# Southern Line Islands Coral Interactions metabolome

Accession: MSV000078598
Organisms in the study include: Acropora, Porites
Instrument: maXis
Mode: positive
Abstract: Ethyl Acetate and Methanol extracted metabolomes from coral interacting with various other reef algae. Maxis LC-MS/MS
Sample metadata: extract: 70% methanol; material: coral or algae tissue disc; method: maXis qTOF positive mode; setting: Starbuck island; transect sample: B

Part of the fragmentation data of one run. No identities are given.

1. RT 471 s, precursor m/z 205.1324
(105.0692, 100)
(124.9638, 56)
(127.0012, 47)
(131.0730, 53)
(132.9298, 77)
(141.0284, 93)
(147.0235, 82)
(150.1289, 72)
(166.9693, 93)
(179.1266, 100)

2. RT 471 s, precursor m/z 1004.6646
(133.1043, 11)
(372.3722, 12)
(374.3037, 100)
(374.3449, 11)
(375.3050, 21)
(377.1760, 18)
(377.2651, 21)
(377.3116, 11)
(653.3535, 27)
(654.3453, 13)

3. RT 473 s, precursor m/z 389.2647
(133.0996, 57)
(136.0620, 71)
(141.0518, 57)
(149.0246, 100)
(184.1101, 61)
(185.0701, 55)
(228.1118, 60)
(235.1453, 54)
(285.8169, 54)
(298.1585, 59)

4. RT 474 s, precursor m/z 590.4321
(108.0840, 65)
(166.1216, 62)
(171.0966, 30)
(233.1765, 34)
(289.1714, 31)
(333.2696, 39)
(335.2126, 40)
(409.7559, 37)
(544.3328, 29)
(588.3398, 100)

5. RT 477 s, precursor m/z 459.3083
(137.1337, 22)
(177.0946, 15)
(243.1757, 16)
(253.2123, 15)
(295.1830, 16)
(348.2407, 16)
(373.2128, 13)
(401.1835, 14)
(457.3525, 31)
(459.3112, 100)

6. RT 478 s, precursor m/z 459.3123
(127.1112, 14)
(129.0754, 15)
(288.1841, 15)
(305.2562, 16)
(315.1025, 18)
(343.2155, 19)
(360.8512, 15)
(401.3043, 16)
(415.2417, 24)
(457.3498, 100)

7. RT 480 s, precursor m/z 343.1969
(96.9827, 18)
(105.0366, 15)
(107.0863, 15)
(172.1866, 17)
(212.0432, 21)
(223.0659, 22)
(249.0866, 19)
(269.1083, 17)
(272.1415, 15)
(343.1930, 100)

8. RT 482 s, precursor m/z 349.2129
(137.1351, 31)
(174.0907, 32)
(179.1463, 76)
(201.1362, 32)
(219.1716, 83)
(317.1468, 100)
(318.2797, 34)
(335.1507, 32)
(339.2210, 53)
(339.2606, 31)

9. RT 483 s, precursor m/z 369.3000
(107.0864, 34)
(135.1194, 25)
(176.0737, 24)
(207.1386, 25)
(237.1336, 24)
(327.2126, 31)
(328.2132, 32)
(339.2161, 27)
(367.1320, 24)
(369.2948, 100)

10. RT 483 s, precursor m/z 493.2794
(137.0608, 41)
(147.0450, 33)
(165.0546, 100)
(183.0648, 91)
(321.1297, 33)
(343.2008, 49)
(433.2556, 38)
(490.3047, 33)
(491.3208, 38)
(493.2771, 99)

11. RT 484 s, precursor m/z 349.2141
(123.0804, 17)
(133.1009, 13)
(135.1170, 21)
(179.1423, 100)
(180.1474, 20)
(202.1055, 12)
(219.1710, 12)
(239.1792, 11)
(283.9996, 10)
(293.2104, 12)

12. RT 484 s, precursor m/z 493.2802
(165.0540, 71)
(183.0651, 100)
(185.0829, 42)
(320.1252, 39)
(321.1302, 65)
(376.1769, 72)
(433.2560, 48)
(490.3142, 47)
(491.3695, 64)
(493.2798, 49)

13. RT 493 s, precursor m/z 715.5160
(319.2263, 5)
(333.2369, 6)
(335.2187, 16)
(361.2690, 6)
(385.2706, 10)
(386.2853, 7)
(403.2806, 100)
(404.2820, 26)
(404.3197, 9)
(405.2943, 6)

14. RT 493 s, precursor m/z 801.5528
(385.2706, 7)
(403.2815, 20)
(403.3177, 12)
(403.3616, 6)
(404.3203, 6)
(418.2976, 5)
(421.2549, 100)
(421.3215, 5)
(422.2577, 25)
(798.5052, 5)

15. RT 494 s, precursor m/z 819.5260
(184.0734, 4)
(419.2982, 5)
(421.2074, 5)
(421.2548, 100)
(422.2586, 24)
(423.2677, 11)
(437.2266, 8)
(441.2573, 5)
(504.3304, 10)
(507.2964, 5)

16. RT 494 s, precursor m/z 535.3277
(104.1068, 100)
(184.0756, 18)
(185.0728, 20)
(421.2558, 18)
(423.2009, 29)
(424.2013, 21)
(425.2102, 20)
(479.2545, 17)
(533.4173, 26)
(535.3224, 99)

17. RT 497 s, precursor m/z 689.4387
(335.2190, 44)
(361.2028, 25)
(375.2149, 27)
(375.2850, 45)
(375.3190, 24)
(376.3172, 39)
(421.2525, 23)
(495.3101, 31)
(629.4121, 65)
(689.4342, 100)

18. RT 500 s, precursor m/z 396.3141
(97.0630, 35)
(109.1011, 46)
(121.1037, 58)
(122.1026, 26)
(136.1122, 100)
(150.0900, 62)
(155.1067, 33)
(164.1060, 72)
(190.0848, 31)
(210.1144, 50)

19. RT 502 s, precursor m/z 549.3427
(217.1224, 23)
(225.0773, 25)
(235.1310, 18)
(258.1472, 19)
(276.1584, 24)
(336.1746, 15)
(377.1943, 26)
(378.2261, 20)
(437.2146, 16)
(549.3384, 100)

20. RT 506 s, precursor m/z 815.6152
(221.1749, 5)
(222.1767, 5)
(250.1779, 11)
(266.1732, 6)
(377.1953, 5)
(407.2889, 4)
(430.2924, 100)
(431.2954, 20)
(435.2634, 7)
(516.3323, 8)

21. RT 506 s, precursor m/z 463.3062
(191.1063, 18)
(232.1305, 12)
(275.1576, 9)
(306.2084, 10)
(333.1691, 13)
(351.1752, 46)
(352.1772, 19)
(401.3074, 12)
(461.3426, 21)
(463.3017, 100)

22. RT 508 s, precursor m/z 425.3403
(134.0959, 42)
(148.1145, 59)
(149.0966, 66)
(166.1186, 33)
(176.1066, 90)
(194.1180, 84)
(212.1269, 27)
(222.1123, 100)
(295.1955, 36)
(313.2053, 35)

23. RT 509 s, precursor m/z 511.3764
(202.1232, 28)
(220.1325, 25)
(230.1151, 15)
(231.1216, 9)
(248.1288, 100)
(249.1298, 10)
(266.1368, 48)
(358.1056, 9)
(404.2063, 10)
(456.3061, 11)

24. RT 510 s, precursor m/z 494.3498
(119.0515, 17)
(174.1266, 21)
(175.1115, 15)
(202.1214, 78)
(203.1218, 18)
(205.1194, 17)
(220.1330, 29)
(230.1176, 23)
(248.1278, 100)
(266.1378, 49)

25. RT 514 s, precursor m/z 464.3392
(190.1214, 48)
(191.1077, 71)
(232.1294, 28)
(236.1598, 21)
(250.1441, 100)
(251.1431, 22)
(278.1385, 31)
(306.2041, 40)
(307.2145, 25)
(464.3366, 36)

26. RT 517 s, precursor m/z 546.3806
(177.0902, 100)
(192.0666, 57)
(242.2824, 55)
(322.1656, 61)
(392.3188, 63)
(434.2481, 55)
(434.2849, 87)
(435.2208, 66)
(490.3492, 76)
(544.3638, 81)

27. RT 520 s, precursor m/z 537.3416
(137.0551, 18)
(193.0493, 24)
(204.1368, 32)
(213.0725, 36)
(226.0692, 17)
(236.1279, 35)
(296.1481, 22)
(363.1854, 26)
(535.3232, 39)
(537.3376, 100)

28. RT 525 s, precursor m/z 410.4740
(107.0884, 9)
(109.0997, 9)
(135.0783, 8)
(173.0962, 13)
(191.1063, 11)
(214.2556, 10)
(229.1592, 12)
(354.2961, 8)
(395.3315, 7)
(410.4699, 100)

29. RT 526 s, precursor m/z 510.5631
(137.0924, 9)
(165.0528, 8)
(210.1923, 9)
(254.2851, 10)
(282.3105, 11)
(333.8185, 9)
(423.2126, 8)
(492.5551, 26)
(507.3276, 11)
(510.5613, 100)

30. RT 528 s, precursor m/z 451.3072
(141.0946, 22)
(165.1764, 38)
(191.1138, 30)
(209.1145, 24)
(280.9888, 22)
(283.8150, 22)
(337.1628, 87)
(449.2845, 51)
(449.4816, 22)
(451.3064, 100)

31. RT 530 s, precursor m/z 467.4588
(179.0696, 25)
(207.0638, 23)
(208.1685, 25)
(210.1882, 24)
(280.3005, 30)
(406.4437, 24)
(449.4468, 100)
(450.4320, 24)
(465.3168, 27)
(467.4552, 32)

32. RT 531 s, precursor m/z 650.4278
(284.1515, 13)
(396.2725, 28)
(397.2727, 10)
(479.2860, 11)
(568.4189, 13)
(569.4319, 10)
(590.4006, 100)
(591.4040, 19)
(592.3929, 10)
(650.4227, 91)

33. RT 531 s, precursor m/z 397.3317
(120.0885, 27)
(121.0687, 26)
(137.0948, 46)
(145.0993, 26)
(147.1153, 26)
(161.0585, 31)
(223.1376, 27)
(283.2387, 26)
(297.2178, 26)
(397.3274, 100)

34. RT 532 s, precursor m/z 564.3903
(370.2584, 36)
(392.2446, 45)
(452.2557, 14)
(482.3798, 53)
(483.3809, 30)
(504.3645, 53)
(505.3712, 37)
(561.4136, 13)
(562.3618, 18)
(564.3828, 100)

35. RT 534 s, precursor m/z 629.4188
(251.0923, 54)
(266.1410, 56)
(269.1005, 61)
(293.1704, 50)
(308.1465, 65)
(568.4196, 58)
(569.4066, 51)
(570.3781, 51)
(572.3913, 64)
(629.4122, 100)

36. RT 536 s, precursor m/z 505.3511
(123.0421, 8)
(123.1172, 11)
(125.0238, 10)
(251.1308, 10)
(279.0908, 12)
(393.2238, 16)
(457.1941, 8)
(503.3368, 42)
(503.4028, 34)
(505.3492, 100)

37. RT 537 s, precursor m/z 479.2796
(123.1239, 54)
(138.1384, 56)
(149.1296, 81)
(168.1518, 55)
(177.0915, 55)
(198.0457, 55)
(464.5207, 53)
(477.3252, 75)
(477.3559, 82)
(479.2799, 100)

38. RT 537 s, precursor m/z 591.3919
(237.1057, 22)
(254.1473, 21)
(267.1228, 20)
(286.1345, 18)
(322.2044, 25)
(479.2534, 21)
(530.3478, 19)
(531.3647, 29)
(589.3787, 29)
(591.3861, 100)

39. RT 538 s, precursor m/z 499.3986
(97.0944, 10)
(158.9641, 13)
(221.0814, 9)
(223.0961, 14)
(239.0916, 8)
(391.2130, 8)
(496.5778, 8)
(496.8293, 9)
(497.3228, 9)
(499.3963, 100)

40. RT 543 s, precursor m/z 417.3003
(111.0816, 32)
(179.0734, 34)
(234.0694, 30)
(359.2009, 34)
(373.2668, 31)
(385.2716, 84)
(386.2693, 45)
(399.2605, 29)
(415.2904, 29)
(417.3023, 100)

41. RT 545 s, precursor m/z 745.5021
(323.1201, 7)
(477.3142, 8)
(478.3188, 7)
(551.3623, 8)
(663.4858, 18)
(664.4999, 12)
(685.4759, 31)
(686.4736, 14)
(742.5093, 7)
(745.4975, 100)

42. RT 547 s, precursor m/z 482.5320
(154.0570, 10)
(226.2494, 9)
(254.2837, 22)
(255.2873, 8)
(258.2812, 9)
(282.3172, 9)
(464.5143, 14)
(479.3197, 11)
(480.3264, 13)
(482.5294, 100)

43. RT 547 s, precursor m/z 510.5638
(211.0907, 7)
(254.2832, 16)
(255.2814, 9)
(258.2770, 9)
(423.2248, 5)
(492.5526, 25)
(495.4517, 5)
(507.3492, 6)
(508.5449, 10)
(510.5611, 100)

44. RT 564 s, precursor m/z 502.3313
(111.0857, 54)
(251.1712, 61)
(377.1929, 77)
(415.2740, 54)
(415.3857, 70)
(443.2664, 86)
(443.3478, 54)
(445.3276, 72)
(485.4023, 76)
(499.3753, 100)

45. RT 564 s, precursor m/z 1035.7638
(325.0956, 12)
(471.2769, 9)
(486.3508, 21)
(571.4585, 9)
(572.3886, 100)
(573.4088, 47)
(574.4297, 25)
(575.3933, 12)
(577.3462, 11)
(577.3757, 11)

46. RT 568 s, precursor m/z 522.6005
(169.0459, 7)
(226.9438, 7)
(280.1950, 7)
(363.1987, 8)
(380.2200, 7)
(399.8647, 8)
(453.2276, 9)
(490.3036, 7)
(502.5473, 7)
(522.5955, 100)

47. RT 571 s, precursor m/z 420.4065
(89.0583, 70)
(133.0957, 66)
(151.0950, 100)
(152.1008, 68)
(172.0846, 70)
(188.1505, 65)
(256.1629, 75)
(291.1920, 66)
(359.2571, 69)
(418.3661, 94)

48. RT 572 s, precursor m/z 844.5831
(221.1229, 50)
(226.9543, 90)
(360.7565, 49)
(434.8338, 48)
(482.5364, 56)
(487.4164, 86)
(591.3853, 63)
(841.5731, 62)
(842.5856, 51)
(844.5812, 100)

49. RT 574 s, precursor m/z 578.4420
(174.0959, 6)
(284.2936, 8)
(351.2084, 10)
(520.5873, 10)
(544.3240, 6)
(575.4022, 9)
(576.3790, 9)
(576.4632, 7)
(576.8918, 9)
(578.4388, 100)

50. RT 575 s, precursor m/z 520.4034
(149.0943, 10)
(191.1060, 22)
(209.1173, 8)
(232.1327, 27)
(250.1447, 100)
(251.1467, 16)
(278.1391, 29)
(296.1489, 28)
(408.2725, 17)
(520.3973, 41)

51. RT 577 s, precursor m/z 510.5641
(254.2833, 17)
(255.2886, 6)
(258.2746, 6)
(282.3158, 9)
(286.3122, 8)
(492.5461, 8)
(493.5540, 8)
(508.3289, 8)
(508.3712, 7)
(510.5597, 100)

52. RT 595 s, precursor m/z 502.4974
(165.1560, 29)
(403.3209, 44)
(430.3383, 31)
(449.3297, 27)
(455.2005, 27)
(457.4100, 41)
(499.3899, 32)
(499.7185, 29)
(500.5136, 95)
(502.5006, 100)

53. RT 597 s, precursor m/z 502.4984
(135.0586, 56)
(191.0778, 44)
(232.1063, 49)
(238.1214, 48)
(297.0623, 44)
(375.2188, 56)
(415.3894, 48)
(499.3679, 69)
(500.5143, 100)
(502.4910, 69)

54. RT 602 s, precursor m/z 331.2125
(110.0790, 14)
(166.1243, 11)
(180.1082, 13)
(196.0398, 12)
(201.0739, 17)
(217.0985, 15)
(232.0759, 12)
(240.2713, 16)
(246.9926, 20)
(331.2116, 100)

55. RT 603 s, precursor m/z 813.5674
(153.0893, 21)
(189.1348, 21)
(308.2051, 25)
(323.1150, 20)
(480.5570, 23)
(481.5555, 21)
(494.5619, 100)
(495.5648, 35)
(753.5207, 27)
(813.5593, 64)

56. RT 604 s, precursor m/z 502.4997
(143.0842, 24)
(209.0884, 15)
(277.1748, 18)
(305.1320, 20)
(331.2051, 21)
(391.2433, 17)
(485.3983, 17)
(500.4111, 20)
(500.5168, 46)
(502.4942, 100)

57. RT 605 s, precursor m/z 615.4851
(177.0881, 100)
(178.0894, 15)
(193.1187, 20)
(309.2020, 41)
(310.2071, 10)
(337.2347, 33)
(338.2357, 16)
(469.3449, 20)
(470.3490, 14)
(613.5089, 23)

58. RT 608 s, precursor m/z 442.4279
(116.0706, 100)
(137.0995, 23)
(154.0587, 24)
(195.1074, 28)
(217.0517, 24)
(252.2632, 34)
(267.2615, 26)
(270.2770, 36)
(399.2468, 36)
(440.5094, 38)

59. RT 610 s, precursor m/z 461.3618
(113.0600, 13)
(191.0063, 18)
(256.0580, 15)
(266.1205, 14)
(275.1574, 13)
(458.4619, 22)
(459.2845, 14)
(459.3505, 32)
(459.4237, 22)
(461.3589, 100)

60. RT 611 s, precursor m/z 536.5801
(284.2950, 12)
(339.0938, 7)
(469.3226, 8)
(492.5639, 15)
(493.5396, 8)
(533.3806, 11)
(534.2404, 8)
(534.3276, 9)
(534.5728, 8)
(536.5778, 100)

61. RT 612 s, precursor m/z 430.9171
(107.0410, 54)
(109.1039, 49)
(158.9645, 100)
(259.2241, 47)
(273.1398, 49)
(355.2285, 59)
(373.3052, 56)
(387.2697, 65)
(429.2878, 64)
(429.3190, 88)

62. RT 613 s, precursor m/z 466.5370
(177.1264, 2)
(178.0999, 2)
(191.0723, 2)
(242.2890, 3)
(247.1836, 2)
(270.3183, 4)
(295.1045, 2)
(463.3008, 5)
(464.3045, 4)
(466.5341, 100)

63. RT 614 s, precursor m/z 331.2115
(184.1103, 98)
(186.1848, 94)
(189.1185, 100)
(197.0779, 98)
(218.1998, 70)
(263.1323, 68)
(275.1245, 98)
(285.3497, 53)
(315.1803, 72)
(329.1947, 68)

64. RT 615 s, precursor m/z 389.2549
(132.9871, 8)
(176.0472, 8)
(231.0521, 9)
(277.1219, 9)
(311.1295, 8)
(317.1938, 10)
(331.1896, 9)
(387.2334, 22)
(387.3853, 9)
(389.2493, 100)

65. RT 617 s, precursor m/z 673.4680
(452.2326, 14)
(458.3566, 12)
(494.5645, 15)
(561.3542, 14)
(670.4637, 25)
(670.5500, 15)
(671.3801, 44)
(671.4440, 42)
(671.5250, 20)
(673.4644, 100)

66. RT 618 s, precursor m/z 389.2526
(166.0858, 7)
(184.9916, 7)
(235.0111, 8)
(237.1058, 8)
(239.9677, 10)
(249.8473, 8)
(255.2560, 8)
(287.1207, 7)
(387.2386, 10)
(389.2532, 100)

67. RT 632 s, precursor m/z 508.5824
(242.2848, 5)
(256.2569, 7)
(258.2809, 5)
(282.3134, 5)
(284.2928, 5)
(505.3297, 11)
(505.7739, 4)
(506.3290, 9)
(506.5636, 18)
(508.5802, 100)

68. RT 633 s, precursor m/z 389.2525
(141.0850, 8)
(181.0816, 8)
(208.1139, 10)
(221.1169, 10)
(302.8507, 11)
(319.3809, 9)
(333.1603, 9)
(387.1948, 10)
(387.2363, 20)
(389.2484, 100)

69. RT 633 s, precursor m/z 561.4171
(337.1620, 15)
(449.2858, 56)
(450.2877, 12)
(501.4641, 6)
(558.4906, 8)
(558.5516, 7)
(559.3251, 7)
(559.4313, 19)
(559.4954, 16)
(561.4102, 100)

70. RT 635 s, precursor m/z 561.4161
(339.1855, 54)
(451.2965, 100)
(493.3846, 89)
(558.4930, 54)
(558.5538, 51)
(559.3783, 77)
(559.3864, 75)
(559.4313, 65)
(559.4839, 71)
(559.5642, 76)

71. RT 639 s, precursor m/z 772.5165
(226.9491, 24)
(362.9244, 16)
(421.2555, 25)
(422.2580, 14)
(430.9261, 10)
(478.3248, 9)
(494.5695, 10)
(769.5134, 10)
(769.5293, 10)
(772.5106, 100)

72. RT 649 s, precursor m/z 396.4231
(95.0882, 4)
(116.9744, 4)
(133.0970, 4)
(143.1038, 4)
(150.0968, 3)
(172.1703, 83)
(173.1725, 7)
(186.1822, 4)
(200.2023, 5)
(396.4189, 100)

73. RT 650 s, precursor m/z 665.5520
(121.0683, 20)
(123.0816, 18)
(204.1383, 62)
(205.1438, 23)
(207.0668, 17)
(276.1239, 100)
(277.1196, 17)
(294.1322, 30)
(495.2577, 29)
(551.3314, 19)

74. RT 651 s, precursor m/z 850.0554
(154.1646, 22)
(187.1279, 22)
(362.1749, 23)
(369.1168, 22)
(404.1182, 21)
(494.5594, 45)
(562.2246, 26)
(617.4705, 23)
(808.0049, 100)
(808.9904, 21)

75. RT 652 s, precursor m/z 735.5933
(279.1339, 24)
(279.1654, 26)
(363.2660, 32)
(391.2574, 100)
(409.2677, 49)
(521.3963, 23)
(522.3970, 28)
(605.4534, 27)
(624.4662, 22)
(678.4772, 34)

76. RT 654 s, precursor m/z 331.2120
(109.0642, 15)
(133.0420, 15)
(147.0909, 13)
(147.1198, 15)
(173.0754, 14)
(197.1082, 13)
(245.1501, 13)
(275.1305, 13)
(313.2039, 13)
(331.2079, 100)

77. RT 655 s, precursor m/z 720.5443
(452.3007, 12)
(508.5768, 13)
(509.5884, 12)
(564.4138, 12)
(608.4304, 12)
(717.5206, 12)
(718.5937, 16)
(718.6500, 13)
(718.8158, 30)
(720.5364, 100)

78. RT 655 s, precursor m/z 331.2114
(123.0795, 20)
(123.1281, 15)
(158.1189, 13)
(162.1107, 12)
(189.0715, 13)
(273.1538, 16)
(276.1648, 15)
(287.1640, 13)
(329.1805, 12)
(331.2104, 100)

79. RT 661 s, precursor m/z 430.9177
(158.9651, 44)
(160.9648, 17)
(226.9516, 100)
(350.8748, 14)
(428.2864, 13)
(429.2636, 35)
(429.2818, 16)
(429.2958, 34)
(429.3322, 38)
(429.3780, 17)

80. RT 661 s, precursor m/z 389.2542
(107.0882, 10)
(150.0312, 10)
(184.0938, 11)
(207.1302, 11)
(265.0725, 24)
(341.2410, 14)
(347.2159, 10)
(348.2179, 9)
(387.2457, 17)
(389.2520, 100)

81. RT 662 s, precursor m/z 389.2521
(215.1060, 11)
(216.1084, 9)
(218.8498, 9)
(221.1200, 9)
(233.1140, 9)
(235.0965, 9)
(283.1548, 13)
(321.1728, 18)
(387.2377, 21)
(389.2512, 100)

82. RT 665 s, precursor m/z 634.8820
(158.9633, 28)
(166.1398, 15)
(177.1212, 14)
(226.9512, 100)
(362.9265, 76)
(430.9186, 55)
(522.5991, 17)
(631.4833, 22)
(632.1072, 29)
(633.3349, 16)

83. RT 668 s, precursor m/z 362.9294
(123.1171, 11)
(158.9650, 57)
(251.1300, 15)
(252.8763, 11)
(293.1037, 12)
(294.1439, 11)
(302.1928, 12)
(361.1639, 13)
(361.2291, 44)
(361.2698, 100)

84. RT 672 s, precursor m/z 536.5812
(151.1447, 7)
(254.2806, 13)
(283.1380, 7)
(321.2440, 7)
(495.2622, 8)
(528.8326, 7)
(533.3205, 7)
(534.5735, 8)
(534.5898, 9)
(536.5759, 100)

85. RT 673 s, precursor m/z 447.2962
(178.9882, 10)
(259.0348, 11)
(351.1771, 11)
(359.2232, 16)
(399.2468, 11)
(443.1028, 11)
(445.2785, 34)
(445.3332, 15)
(445.3677, 32)
(447.2917, 100)

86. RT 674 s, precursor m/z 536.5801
(193.0915, 10)
(254.2836, 9)
(264.2675, 19)
(268.3071, 9)
(284.2965, 19)
(492.5432, 10)
(520.4980, 8)
(533.3306, 11)
(533.4294, 12)
(536.5769, 100)

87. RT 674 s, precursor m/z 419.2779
(283.0881, 22)
(361.1992, 32)
(371.2661, 19)
(399.2740, 21)
(416.4226, 27)
(417.2539, 32)
(417.2980, 40)
(417.3680, 20)
(417.4250, 23)
(419.2746, 100)

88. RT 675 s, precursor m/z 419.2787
(209.0828, 15)
(245.1506, 15)
(360.2199, 19)
(361.1839, 17)
(416.2033, 15)
(416.4219, 35)
(417.2382, 21)
(417.2908, 52)
(417.4266, 44)
(419.2756, 100)

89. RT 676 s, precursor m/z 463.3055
(159.9691, 16)
(234.1210, 17)
(294.1477, 17)
(303.1974, 19)
(313.2044, 18)
(460.2379, 21)
(461.2734, 24)
(461.3207, 18)
(461.3637, 31)
(463.3027, 100)

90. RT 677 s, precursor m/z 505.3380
(277.1832, 9)
(291.2296, 11)
(381.1911, 10)
(440.7432, 10)
(502.3676, 11)
(503.2926, 12)
(503.3145, 20)
(503.3433, 20)
(503.4014, 16)
(505.3336, 100)

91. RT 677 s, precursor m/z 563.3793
(123.1173, 14)
(158.9639, 41)
(226.9525, 53)
(284.2960, 23)
(427.3129, 14)
(520.5692, 16)
(561.3281, 15)
(561.3723, 34)
(561.4478, 24)
(563.3751, 100)

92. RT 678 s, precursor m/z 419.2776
(239.1297, 23)
(263.1623, 26)
(334.1711, 26)
(383.9666, 27)
(416.4218, 30)
(417.2503, 35)
(417.2968, 30)
(417.3549, 35)
(417.4276, 77)
(419.2779, 100)

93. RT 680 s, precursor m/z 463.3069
(115.0730, 13)
(189.0854, 13)
(218.0732, 13)
(311.3788, 12)
(349.2755, 12)
(443.3528, 15)
(461.2745, 45)
(461.3189, 17)
(461.3497, 16)
(463.3009, 100)

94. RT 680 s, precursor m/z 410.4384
(107.0884, 12)
(158.1546, 44)
(172.1705, 14)
(186.1880, 10)
(189.0171, 10)
(263.1612, 11)
(287.1410, 10)
(343.1375, 18)
(408.2443, 10)
(410.4360, 100)

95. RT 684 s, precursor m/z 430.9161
(111.0521, 15)
(158.9633, 100)
(239.1851, 16)
(261.1405, 15)
(291.1174, 17)
(311.1576, 15)
(373.2303, 20)
(388.2570, 17)
(429.2975, 19)
(429.3105, 19)

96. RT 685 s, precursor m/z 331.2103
(101.0585, 20)
(126.1011, 21)
(175.1478, 21)
(177.0892, 22)
(263.1256, 19)
(275.1752, 20)
(286.0021, 19)
(289.1580, 20)
(303.1489, 21)
(331.2101, 100)

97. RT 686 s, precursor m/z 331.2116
(132.9872, 79)
(135.0008, 66)
(175.1216, 70)
(191.0636, 83)
(211.1746, 100)
(229.1020, 74)
(235.0905, 79)
(315.1625, 87)
(325.1158, 92)
(329.2085, 100)

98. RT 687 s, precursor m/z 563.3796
(158.9645, 48)
(191.1080, 19)
(226.9519, 59)
(282.3149, 28)
(417.2476, 20)
(522.5517, 24)
(561.3282, 33)
(561.3691, 23)
(561.4451, 32)
(563.3747, 100)

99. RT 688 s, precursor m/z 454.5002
(226.2528, 25)
(230.2493, 27)
(254.2841, 30)
(255.2876, 15)
(258.2874, 25)
(436.4854, 16)
(437.4940, 23)
(449.0297, 13)
(452.2770, 18)
(454.4989, 100)

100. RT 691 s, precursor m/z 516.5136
(290.1501, 43)
(335.2160, 28)
(359.2984, 29)
(403.2907, 36)
(405.3037, 37)
(449.2420, 39)
(513.3796, 27)
(513.4705, 36)
(514.4250, 39)
(516.5089, 100)

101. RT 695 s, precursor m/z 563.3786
(158.9657, 14)
(192.0861, 15)
(226.9511, 76)
(472.3709, 15)
(511.8219, 15)
(526.3552, 15)
(560.4000, 36)
(561.3369, 25)
(561.3599, 20)
(563.3781, 100)

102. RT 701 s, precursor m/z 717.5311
(158.9630, 25)
(226.9521, 40)
(234.1148, 21)
(273.1897, 26)
(409.7679, 20)
(417.2107, 20)
(714.6119, 22)
(714.6231, 20)
(715.5144, 20)
(717.5336, 100)

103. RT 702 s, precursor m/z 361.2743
(158.9650, 100)
(205.1185, 50)
(231.0671, 66)
(271.1538, 54)
(314.2053, 59)
(317.2042, 44)
(358.1939, 47)
(358.3635, 46)
(359.2438, 50)
(361.2694, 82)

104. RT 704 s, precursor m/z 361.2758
(78.9477, 74)
(111.1444, 68)
(151.8554, 72)
(158.9660, 66)
(173.0494, 72)
(195.1406, 63)
(258.1194, 77)
(277.1284, 69)
(330.1664, 68)
(359.2060, 100)

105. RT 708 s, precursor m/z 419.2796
(207.1389, 17)
(289.2086, 16)
(305.2559, 14)
(313.1937, 14)
(357.3188, 15)
(359.2534, 22)
(363.1707, 14)
(417.2556, 37)
(417.3002, 24)
(419.2760, 100)

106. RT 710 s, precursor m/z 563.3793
(158.9630, 36)
(177.1210, 11)
(226.9519, 67)
(282.3234, 17)
(284.2931, 23)
(560.5073, 12)
(561.3320, 32)
(561.3621, 13)
(561.4801, 13)
(563.3762, 100)

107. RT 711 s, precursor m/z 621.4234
(150.0654, 14)
(226.9508, 29)
(282.3103, 17)
(311.1470, 14)
(369.1211, 14)
(619.3397, 19)
(619.3937, 28)
(619.4023, 40)
(619.5020, 14)
(621.4155, 100)

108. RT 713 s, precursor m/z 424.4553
(143.0991, 23)
(155.0654, 23)
(172.1688, 94)
(176.1472, 25)
(186.1833, 39)
(219.0320, 22)
(221.1182, 24)
(296.3337, 41)
(421.1996, 23)
(424.4511, 100)

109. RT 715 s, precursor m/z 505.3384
(121.0609, 22)
(220.1323, 17)
(268.3033, 23)
(270.3168, 22)
(371.1593, 17)
(457.2806, 33)
(502.3889, 20)
(503.3101, 47)
(503.3593, 30)
(505.3349, 100)

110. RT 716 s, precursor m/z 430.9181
(158.9623, 100)
(205.1271, 26)
(226.9503, 70)
(283.7512, 22)
(289.1747, 30)
(315.2329, 23)
(363.1799, 23)
(429.1868, 25)
(429.2970, 24)
(429.3242, 23)

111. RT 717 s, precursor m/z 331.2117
(123.1238, 67)
(203.1109, 78)
(215.0679, 73)
(263.0221, 65)
(263.1339, 100)
(264.1240, 69)
(271.0948, 82)
(271.1505, 80)
(285.1442, 78)
(329.1992, 78)

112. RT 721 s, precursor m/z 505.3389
(130.1651, 10)
(240.2655, 10)
(403.3145, 10)
(485.3996, 11)
(503.2888, 18)
(503.3057, 11)
(503.3199, 27)
(503.3942, 26)
(503.4095, 23)
(505.3361, 100)

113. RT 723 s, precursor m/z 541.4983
(177.0945, 27)
(237.1057, 29)
(254.2901, 33)
(283.1145, 34)
(427.3456, 28)
(538.5938, 36)
(539.3070, 43)
(539.4015, 29)
(539.4812, 92)
(541.4925, 100)

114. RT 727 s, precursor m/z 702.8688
(218.1081, 8)
(226.9505, 100)
(297.9931, 8)
(357.8960, 9)
(358.0730, 8)
(362.9275, 47)
(430.9093, 10)
(699.6041, 11)
(700.6027, 12)
(700.7577, 8)

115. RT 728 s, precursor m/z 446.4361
(151.0422, 83)
(173.0939, 80)
(188.9829, 70)
(207.1388, 75)
(319.1817, 100)
(345.1606, 99)
(375.3610, 69)
(387.2244, 73)
(399.2400, 76)
(444.3077, 79)

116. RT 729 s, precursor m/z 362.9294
(92.9888, 15)
(158.9652, 76)
(167.8345, 18)
(224.9155, 14)
(226.9532, 29)
(241.1375, 14)
(361.1639, 19)
(361.1808, 19)
(361.2211, 52)
(361.2709, 100)

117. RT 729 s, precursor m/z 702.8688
(158.9635, 13)
(226.9528, 100)
(279.1211, 14)
(294.9424, 17)
(325.2626, 10)
(362.9245, 29)
(425.4550, 10)
(430.9093, 18)
(522.5989, 11)
(700.6094, 14)

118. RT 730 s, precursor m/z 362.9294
(115.9693, 14)
(123.0443, 14)
(158.9647, 39)
(226.9531, 19)
(295.1224, 13)
(361.1698, 19)
(361.1768, 26)
(361.2299, 83)
(361.2690, 100)
(361.3168, 21)
